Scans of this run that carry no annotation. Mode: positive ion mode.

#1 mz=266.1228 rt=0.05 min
x=241.091 abundance=100
x=199.044 abundance=75
x=156.998 abundance=43
x=197.029 abundance=22
x=243.107 abundance=21
x=185.029 abundance=17
x=142.982 abundance=14
x=159.013 abundance=8
x=226.879 abundance=7
x=201.060 abundance=7
x=187.044 abundance=3
x=244.889 abundance=3
x=183.013 abundance=2
x=116.967 abundance=2

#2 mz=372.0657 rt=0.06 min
x=91.058 abundance=100
x=98.985 abundance=64
x=174.992 abundance=50
x=73.047 abundance=48
x=286.010 abundance=45
x=285.009 abundance=19
x=96.890 abundance=19
x=92.058 abundance=15
x=334.942 abundance=13
x=232.136 abundance=11
x=346.151 abundance=11
x=141.878 abundance=10

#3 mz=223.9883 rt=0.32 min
x=199.044 abundance=100
x=156.997 abundance=95
x=165.055 abundance=56
x=200.972 abundance=45
x=155.975 abundance=43
x=177.956 abundance=41
x=156.983 abundance=38
x=139.982 abundance=31
x=197.029 abundance=27
x=201.060 abundance=22
x=142.982 abundance=21
x=116.966 abundance=20
x=121.065 abundance=14
x=153.959 abundance=13
x=174.994 abundance=8
x=58.066 abundance=7
x=60.082 abundance=7
x=159.013 abundance=6
x=185.029 abundance=4
x=93.070 abundance=4
x=79.055 abundance=4
x=96.890 abundance=4

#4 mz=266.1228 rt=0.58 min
x=241.091 abundance=100
x=199.044 abundance=81
x=156.997 abundance=42
x=243.107 abundance=21
x=197.029 abundance=20
x=185.029 abundance=14
x=142.982 abundance=14
x=159.013 abundance=7
x=187.044 abundance=3

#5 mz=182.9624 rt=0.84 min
x=162.994 abundance=100
x=134.999 abundance=51
x=172.978 abundance=50
x=153.009 abundance=37
x=144.983 abundance=11
x=116.988 abundance=8
x=154.967 abundance=8
x=176.973 abundance=5
x=113.964 abundance=4
x=182.962 abundance=3
x=105.004 abundance=3
x=98.978 abundance=3
x=158.963 abundance=2
x=126.972 abundance=2
x=101.025 abundance=2

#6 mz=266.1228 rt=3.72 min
x=241.091 abundance=100
x=199.044 abundance=87
x=156.997 abundance=43
x=243.107 abundance=26
x=185.029 abundance=23
x=197.029 abundance=19
x=142.982 abundance=19
x=201.060 abundance=6
x=230.211 abundance=4
x=261.900 abundance=4
x=244.806 abundance=4
x=237.022 abundance=4
x=79.952 abundance=3

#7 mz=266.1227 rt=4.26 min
x=241.091 abundance=100
x=199.044 abundance=94
x=156.997 abundance=51
x=197.029 abundance=27
x=243.107 abundance=21
x=185.029 abundance=9
x=142.982 abundance=8
x=119.879 abundance=6
x=73.036 abundance=5
x=137.080 abundance=4

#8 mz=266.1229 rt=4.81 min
x=241.091 abundance=100
x=199.044 abundance=94
x=156.998 abundance=49
x=243.107 abundance=24
x=197.029 abundance=24
x=185.029 abundance=17
x=142.982 abundance=13
x=159.013 abundance=3
x=201.060 abundance=2

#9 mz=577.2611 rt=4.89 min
x=577.261 abundance=100
x=66.898 abundance=14
x=445.220 abundance=12
x=66.900 abundance=4
x=296.050 abundance=2
x=509.889 abundance=2
x=137.877 abundance=2
x=117.098 abundance=1
x=63.884 abundance=1

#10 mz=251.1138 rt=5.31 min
x=98.985 abundance=100
x=59.050 abundance=12
x=153.041 abundance=11
x=251.114 abundance=7
x=116.995 abundance=4
x=174.992 abundance=3
x=81.070 abundance=2

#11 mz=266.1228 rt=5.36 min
x=241.091 abundance=100
x=199.044 abundance=74
x=156.998 abundance=37
x=197.029 abundance=24
x=243.107 abundance=19
x=185.029 abundance=15
x=142.982 abundance=14
x=159.013 abundance=4
x=137.046 abundance=3
x=201.059 abundance=3
x=138.049 abundance=2
x=140.957 abundance=2
x=92.890 abundance=2
x=116.966 abundance=2
x=266.123 abundance=2

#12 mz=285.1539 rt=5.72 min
x=116.966 abundance=100
x=159.013 abundance=80
x=241.091 abundance=56
x=199.044 abundance=35
x=243.107 abundance=24
x=201.060 abundance=22
x=156.997 abundance=21
x=267.979 abundance=19
x=225.968 abundance=17
x=197.029 abundance=7
x=98.985 abundance=6
x=222.969 abundance=5
x=160.977 abundance=5
x=125.000 abundance=4
x=152.057 abundance=4
x=63.000 abundance=4
x=185.028 abundance=3
x=109.102 abundance=3
x=150.052 abundance=3
x=68.910 abundance=3

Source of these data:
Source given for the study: Bathymodiolus antarcticus|1684310
Acquired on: Q Exactive
Preparation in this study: Gill filament tissue extracts analysed by UPLC-MS/MS on a Q Exactive.
Material: gill filament
Study: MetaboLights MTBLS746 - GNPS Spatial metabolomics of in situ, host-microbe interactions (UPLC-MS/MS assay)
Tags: GNPS Metabolomics MetaboLights
